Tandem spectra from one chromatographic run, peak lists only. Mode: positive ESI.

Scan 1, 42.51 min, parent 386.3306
strong (>30%): 311.086
medium (5-30%): 130.124 233.038 297.281 326.185 368.341
weak (<5%): 109.103 293.074 315.252 332.375

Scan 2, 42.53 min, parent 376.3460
strong (>30%): 245.001 320.117 321.032
medium (5-30%): 91.055

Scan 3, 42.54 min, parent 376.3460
strong (>30%): 320.128 321.008
medium (5-30%): 222.999 319.151 358.341 359.325
weak (<5%): 151.137

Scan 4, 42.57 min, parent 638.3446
strong (>30%): 582.252
medium (5-30%): 393.091 394.096 525.182 526.188 581.247
weak (<5%): 337.028 338.034 470.123

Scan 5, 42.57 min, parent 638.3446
strong (>30%): 582.318 621.376
medium (5-30%): 581.315
weak (<5%): 526.227 583.305

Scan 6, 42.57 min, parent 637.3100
strong (>30%): 581.249 637.312
medium (5-30%): 393.090 525.185

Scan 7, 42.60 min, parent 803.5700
strong (>30%): 219.099 220.113 786.549
medium (5-30%): 203.125 204.075 221.141 413.315 730.522 784.807 785.743

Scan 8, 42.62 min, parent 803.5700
strong (>30%): 219.118 220.118 786.540
medium (5-30%): 203.059 221.147 413.363 729.764 730.612 784.727 785.786

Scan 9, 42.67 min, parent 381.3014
strong (>30%): 363.353
medium (5-30%): 282.293 283.276 291.364 309.337 345.392 362.408
weak (<5%): 273.300 321.314 364.238

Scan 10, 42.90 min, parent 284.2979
strong (>30%): 266.286 267.284
medium (5-30%): 102.066 116.095 150.128 199.177 214.254 248.279
weak (<5%): 135.095 142.094

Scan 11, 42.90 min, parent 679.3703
strong (>30%): 211.160 291.170 333.187 413.424 533.405 581.675 613.132 661.502 662.526 663.301

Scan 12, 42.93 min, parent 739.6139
strong (>30%): 532.283 533.287 683.355
medium (5-30%): 213.127 214.130 548.282 549.278 606.114 682.340
weak (<5%): 732.068

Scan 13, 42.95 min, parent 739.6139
strong (>30%): 533.356 683.328
medium (5-30%): 521.351 522.378 532.389 534.333 548.313 549.260 682.391 684.331

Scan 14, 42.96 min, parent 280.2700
strong (>30%): 245.229 263.240 280.267
medium (5-30%): 95.087 109.102 165.166
weak (<5%): 114.093 123.118 128.108 179.181

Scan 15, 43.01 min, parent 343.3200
strong (>30%): 268.279 286.293 287.287
medium (5-30%): 81.078 83.087 95.095 97.117 109.099 269.228 285.324

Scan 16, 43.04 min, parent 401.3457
strong (>30%): 365.357 383.369
medium (5-30%): 175.114 253.194 257.295 271.225
weak (<5%): 215.131 229.219 243.148 285.277

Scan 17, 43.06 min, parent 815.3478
strong (>30%): 195.038
medium (5-30%): 116.969 184.075
weak (<5%): 95.917 219.176 622.750

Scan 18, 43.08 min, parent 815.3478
strong (>30%): 194.952
medium (5-30%): 457.367 755.664 797.606
weak (<5%): 184.157 219.105 559.615 630.459 759.625 784.548

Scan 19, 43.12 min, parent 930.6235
strong (>30%): 522.446 621.362 913.065 913.681
medium (5-30%): 549.037 633.635 720.012 757.481 857.822 920.788

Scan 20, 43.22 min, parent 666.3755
strong (>30%): 509.190 621.316
medium (5-30%): 271.208 279.117 335.180 453.127 565.254
weak (<5%): 215.145 223.054 433.158

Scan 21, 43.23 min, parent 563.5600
strong (>30%): 109.977 166.909 197.146 249.993 310.864 337.945 347.366 394.204 504.241 524.566

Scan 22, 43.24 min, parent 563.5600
strong (>30%): 282.265
medium (5-30%): 491.558 545.481 546.610
weak (<5%): 325.207 335.272

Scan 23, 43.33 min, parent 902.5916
strong (>30%): 603.629
medium (5-30%): 604.445 621.542 648.196 704.384 846.775 873.375 884.586 886.020 890.041

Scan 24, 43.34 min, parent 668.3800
strong (>30%): 623.324
medium (5-30%): 510.194 511.197 566.257 567.260 622.320
weak (<5%): 280.120 335.180 336.184 337.187

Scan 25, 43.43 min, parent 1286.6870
strong (>30%): 683.511 900.372 971.884 1278.237
medium (5-30%): 447.431 651.335 850.304 868.701 881.872 1268.817

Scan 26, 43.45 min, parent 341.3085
strong (>30%): 97.135 267.228 285.261
medium (5-30%): 81.103 95.094 109.062 111.088 123.083 137.076 249.222

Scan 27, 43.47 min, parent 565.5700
strong (>30%): 282.254 509.215
medium (5-30%): 271.255 284.272 335.164 453.192
weak (<5%): 215.173 279.065 281.279 547.624

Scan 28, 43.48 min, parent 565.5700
strong (>30%): 282.259 509.199
medium (5-30%): 271.244 281.328 284.277 335.155 453.162 510.167
weak (<5%): 215.177 279.103

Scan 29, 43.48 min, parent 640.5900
strong (>30%): 584.257
medium (5-30%): 249.286 281.799 322.946 331.129 388.201 433.164 434.158 583.259 627.165

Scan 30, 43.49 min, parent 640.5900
strong (>30%): 584.315 623.398
medium (5-30%): 433.267 434.174 583.357 585.295 605.394 622.458 624.237 632.304

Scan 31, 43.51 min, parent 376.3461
strong (>30%): 320.114 321.032
medium (5-30%): 154.807 158.072 167.876 199.154 245.001 270.142

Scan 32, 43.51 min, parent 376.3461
strong (>30%): 320.131 321.111 359.330
medium (5-30%): 151.083 245.089 319.174 358.338
weak (<5%): 217.127 276.248 360.207

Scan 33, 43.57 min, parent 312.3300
strong (>30%): 277.205 295.259
medium (5-30%): 239.288 240.284 256.169 257.232 258.177 276.267 294.268
weak (<5%): 228.241

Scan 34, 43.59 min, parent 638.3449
strong (>30%): 582.251
medium (5-30%): 393.089 394.093 525.187 526.188 581.250
weak (<5%): 337.030

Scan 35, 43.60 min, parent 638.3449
strong (>30%): 582.261 621.287
medium (5-30%): 581.272 583.212
weak (<5%): 526.248

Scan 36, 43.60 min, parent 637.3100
strong (>30%): 581.249 637.312
medium (5-30%): 393.090 525.185

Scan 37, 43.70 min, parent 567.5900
strong (>30%): 284.280 550.455
medium (5-30%): 311.269 312.291 509.296 511.220 549.469
weak (<5%): 283.257 495.418 510.255

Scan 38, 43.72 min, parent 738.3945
strong (>30%): 548.264 682.287
medium (5-30%): 532.375 597.492 720.311
weak (<5%): 378.324 553.337 609.368 621.417 721.232

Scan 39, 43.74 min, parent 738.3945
strong (>30%): 532.420 548.243 682.259
medium (5-30%): 597.531
weak (<5%): 229.095 378.362 531.785 626.140 651.389 683.142

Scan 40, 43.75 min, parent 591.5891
strong (>30%): 282.279 310.282
medium (5-30%): 573.522 574.554
weak (<5%): 265.317 293.320 307.271 311.250

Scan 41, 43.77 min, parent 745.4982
strong (>30%): 191.145
medium (5-30%): 135.082 184.075 299.317
weak (<5%): 149.098 163.150 298.313 604.541

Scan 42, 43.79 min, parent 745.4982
strong (>30%): 191.086 219.146 532.312 588.265 604.664 644.415 700.456
medium (5-30%): 410.202 643.120 728.346

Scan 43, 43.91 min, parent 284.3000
strong (>30%): 102.128 116.145 142.081 266.295
medium (5-30%): 107.087 114.140 115.120 170.833 196.205 247.255

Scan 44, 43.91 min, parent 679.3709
strong (>30%): 621.449 661.706
medium (5-30%): 184.116 185.086 512.490 605.406 615.706 623.470 662.512 670.790

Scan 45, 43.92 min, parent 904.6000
strong (>30%): 887.644
medium (5-30%): 604.867 605.688 621.577 635.453
weak (<5%): 353.276 485.371 603.630 622.392 805.296

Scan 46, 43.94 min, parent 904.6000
strong (>30%): 887.737
medium (5-30%): 604.491 605.527 621.585 886.753
weak (<5%): 265.244 603.537 607.637 633.785 888.367

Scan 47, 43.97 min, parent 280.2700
strong (>30%): 245.229 263.240 280.267
medium (5-30%): 95.087 109.102 165.166
weak (<5%): 114.093 123.118 128.108 179.181

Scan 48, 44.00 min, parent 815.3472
strong (>30%): 116.969 184.075 195.038
weak (<5%): 219.177

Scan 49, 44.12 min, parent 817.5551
strong (>30%): 219.176
medium (5-30%): 116.969 144.067 163.113 184.075 195.038 217.158 235.172 369.189
weak (<5%): 196.041

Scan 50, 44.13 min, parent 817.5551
strong (>30%): 195.058 219.161 576.372 632.289 688.502 744.550 799.507
medium (5-30%): 623.611 772.680 800.688

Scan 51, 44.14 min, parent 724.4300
strong (>30%): 724.428
medium (5-30%): 213.127 214.130 532.284 533.287 534.289
weak (<5%): 191.145 192.149 215.134

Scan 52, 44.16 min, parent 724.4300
strong (>30%): 533.344 534.360
medium (5-30%): 364.328 532.377
weak (<5%): 213.103 214.117 220.161 361.367 535.363 706.593

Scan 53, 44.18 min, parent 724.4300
strong (>30%): 533.341 534.331
medium (5-30%): 364.277 532.347
weak (<5%): 213.053 219.145 361.295 683.369 706.582 707.435

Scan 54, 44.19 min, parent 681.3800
strong (>30%): 397.212 425.236 622.329 663.553
medium (5-30%): 323.212 497.352 621.380 623.486 646.393 664.727

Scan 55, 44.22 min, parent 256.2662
strong (>30%): 221.172 237.242 238.753
medium (5-30%): 115.995 151.025 158.844 198.218 199.082 201.207 223.909

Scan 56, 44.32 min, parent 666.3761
strong (>30%): 509.190 621.317
medium (5-30%): 271.208 279.117 335.180 453.127 565.254
weak (<5%): 215.145 223.054 433.159

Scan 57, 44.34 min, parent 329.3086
strong (>30%): 98.985
medium (5-30%): 109.101 121.103 135.118 147.118 174.994 175.150 195.038 268.266 311.280

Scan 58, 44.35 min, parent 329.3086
strong (>30%): 250.983 252.975 311.300
medium (5-30%): 175.075 176.986 257.292
weak (<5%): 161.166 217.243 273.226 312.139

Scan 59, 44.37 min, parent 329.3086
strong (>30%): 252.960 311.262
medium (5-30%): 174.917 250.979 257.269 268.259 273.287 329.306
weak (<5%): 149.114 287.348

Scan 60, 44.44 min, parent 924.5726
strong (>30%): 706.588 906.468 907.686
medium (5-30%): 283.320 520.408 643.328 734.385 813.129 835.823 868.446

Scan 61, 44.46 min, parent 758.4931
strong (>30%): 184.029 639.376
medium (5-30%): 281.093 429.188 430.385 503.256 583.331 702.432 740.526 741.598

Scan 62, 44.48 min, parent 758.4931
strong (>30%): 184.015 639.374
medium (5-30%): 281.072 503.195 540.537 583.360 702.385 719.307 740.499 741.578

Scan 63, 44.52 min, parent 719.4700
strong (>30%): 191.145 192.148
medium (5-30%): 135.082 136.084 184.075 193.151
weak (<5%): 135.132 322.675 536.099 687.349

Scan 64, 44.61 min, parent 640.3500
strong (>30%): 583.254 584.257
medium (5-30%): 117.057 311.298 312.301 387.194 388.201 433.160 434.163 528.195

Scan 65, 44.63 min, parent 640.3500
strong (>30%): 583.332 584.315 623.409
medium (5-30%): 311.293 312.350 433.234 434.275 582.651 622.435
weak (<5%): 577.494

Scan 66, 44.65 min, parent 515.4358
strong (>30%): 497.468
medium (5-30%): 325.292 443.336 452.538 459.368 479.238 480.359 496.605 498.489
weak (<5%): 425.513

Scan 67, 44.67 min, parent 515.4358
strong (>30%): 497.451
medium (5-30%): 405.494 443.412 459.376 460.523 479.472 498.499
weak (<5%): 391.310 442.186 452.443

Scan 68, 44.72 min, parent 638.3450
strong (>30%): 582.252
medium (5-30%): 311.298 393.090 394.094 525.185 526.188 581.249
weak (<5%): 337.026 338.030 469.121

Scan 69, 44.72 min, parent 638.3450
strong (>30%): 582.312 621.330
medium (5-30%): 311.301 581.305
weak (<5%): 526.269

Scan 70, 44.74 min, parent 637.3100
strong (>30%): 525.186 581.250
medium (5-30%): 337.027 393.091 469.123 637.312
weak (<5%): 147.119 239.050

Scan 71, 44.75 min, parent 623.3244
strong (>30%): 623.324
medium (5-30%): 433.159 434.162 435.165
weak (<5%): 147.118 148.122 245.000 295.113 377.095 378.099

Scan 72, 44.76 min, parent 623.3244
strong (>30%): 433.179 434.207 566.305 567.281
medium (5-30%): 377.201 378.121 417.203 435.183 510.213 511.210

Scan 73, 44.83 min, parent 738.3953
strong (>30%): 548.287
medium (5-30%): 532.391 682.287 695.481 720.719
weak (<5%): 549.208 553.777 609.229 683.308 721.600

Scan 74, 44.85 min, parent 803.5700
strong (>30%): 219.088 220.088 786.520
medium (5-30%): 203.098 221.156 729.609 730.505 747.570 785.035 785.900

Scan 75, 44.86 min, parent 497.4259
strong (>30%): 95.087 97.102 109.102 121.102 135.118 289.292 307.303 317.288 335.298 371.319

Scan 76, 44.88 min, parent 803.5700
strong (>30%): 219.129 220.079 786.593
medium (5-30%): 203.175 221.090 562.403 729.485 730.449 784.802 785.560

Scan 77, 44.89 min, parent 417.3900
strong (>30%): 361.087
medium (5-30%): 279.115 305.032 335.238 387.179 399.401 401.391
weak (<5%): 147.022 164.977 210.998

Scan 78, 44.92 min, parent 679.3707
strong (>30%): 679.375
medium (5-30%): 439.677 473.367 527.534 566.577 615.600 619.512 621.484 661.872 662.794

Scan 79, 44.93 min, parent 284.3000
strong (>30%): 266.323 267.326
medium (5-30%): 88.106 213.136
weak (<5%): 102.104 138.185 144.171 157.162 200.237 227.253

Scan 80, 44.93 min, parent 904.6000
strong (>30%): 133.087
medium (5-30%): 97.103 117.093 131.071 177.114 266.952 357.414 462.254 472.893 821.102

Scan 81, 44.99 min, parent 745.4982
strong (>30%): 191.173 410.237 588.396 644.483 700.435
medium (5-30%): 219.197 532.325 604.604 727.562 728.576

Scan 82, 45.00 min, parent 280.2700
strong (>30%): 245.229 263.240 280.267
medium (5-30%): 95.087 109.102 165.165
weak (<5%): 114.093 123.118 128.108 149.134

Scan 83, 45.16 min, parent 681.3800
strong (>30%): 622.463
medium (5-30%): 195.056 471.462 525.615 575.922 621.445 639.368 663.433
weak (<5%): 664.653 673.204

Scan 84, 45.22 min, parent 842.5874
strong (>30%): 586.410 587.652 592.428 624.708 783.439 804.524 807.698 808.550 820.897 825.667

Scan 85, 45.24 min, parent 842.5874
strong (>30%): 407.286 517.884 573.560 600.660 653.963 712.943 775.913 786.423 807.614 825.609

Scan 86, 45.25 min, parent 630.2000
strong (>30%): 495.468 567.558 595.295 612.523 613.461
medium (5-30%): 371.067 447.278 468.166 594.245 611.480

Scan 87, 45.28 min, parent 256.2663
strong (>30%): 102.080 116.114 238.157
medium (5-30%): 86.104 111.091 180.223 200.118 203.151 239.239 241.248

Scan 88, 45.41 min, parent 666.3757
strong (>30%): 509.191 621.317
medium (5-30%): 271.209 279.117 335.181 453.128 565.254
weak (<5%): 215.145 223.054 433.159

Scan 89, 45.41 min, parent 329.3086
strong (>30%): 98.985
medium (5-30%): 174.994 195.038 268.267 311.316
weak (<5%): 111.095 163.862 164.041 179.936 217.001

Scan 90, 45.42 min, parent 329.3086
strong (>30%): 251.011 252.967 311.290
medium (5-30%): 175.080 312.191
weak (<5%): 177.024 219.029 252.079 269.269 273.200

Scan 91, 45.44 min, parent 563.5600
strong (>30%): 282.280
medium (5-30%): 265.287 491.549 507.245 545.499 546.666
weak (<5%): 445.522 473.568 505.553 547.524

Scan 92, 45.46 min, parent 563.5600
strong (>30%): 282.272
medium (5-30%): 507.229 545.492 546.604
weak (<5%): 265.259 281.348 393.301 496.785 500.562 505.369

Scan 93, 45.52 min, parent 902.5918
strong (>30%): 603.557
medium (5-30%): 601.654 604.762 621.561 818.611 842.561 844.330 874.137 885.680 893.901

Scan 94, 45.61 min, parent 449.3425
strong (>30%): 431.437
medium (5-30%): 319.338 377.425 393.208 421.481 432.464
weak (<5%): 395.398 403.497 407.356 413.502

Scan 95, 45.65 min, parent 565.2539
strong (>30%): 509.207
medium (5-30%): 271.164 335.140 453.127
weak (<5%): 215.085 241.108 279.091 309.319

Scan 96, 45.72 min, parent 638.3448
strong (>30%): 582.252
medium (5-30%): 311.297 393.091 394.094 525.184 526.188 581.248
weak (<5%): 337.025 509.159

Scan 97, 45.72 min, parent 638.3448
strong (>30%): 582.241 621.323
medium (5-30%): 311.294 581.245
weak (<5%): 525.157 526.328 583.120

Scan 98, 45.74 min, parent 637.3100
strong (>30%): 581.250 637.312
medium (5-30%): 393.091 525.186

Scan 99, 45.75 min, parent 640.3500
strong (>30%): 312.301 584.257
medium (5-30%): 311.297 313.303 331.133 433.159 434.161 527.189 528.193 583.253

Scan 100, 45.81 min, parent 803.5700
strong (>30%): 219.177 220.180 413.271
medium (5-30%): 238.846 252.095 314.659 315.901 420.206 579.058 655.046

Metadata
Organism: Mus musculus
MS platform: LTQ Orbitrap Velos
Preparation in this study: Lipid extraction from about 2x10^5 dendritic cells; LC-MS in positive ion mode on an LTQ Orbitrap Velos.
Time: 0 h
Method: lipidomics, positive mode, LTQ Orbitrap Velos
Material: dendritic cells
Treatment: untreated
Title: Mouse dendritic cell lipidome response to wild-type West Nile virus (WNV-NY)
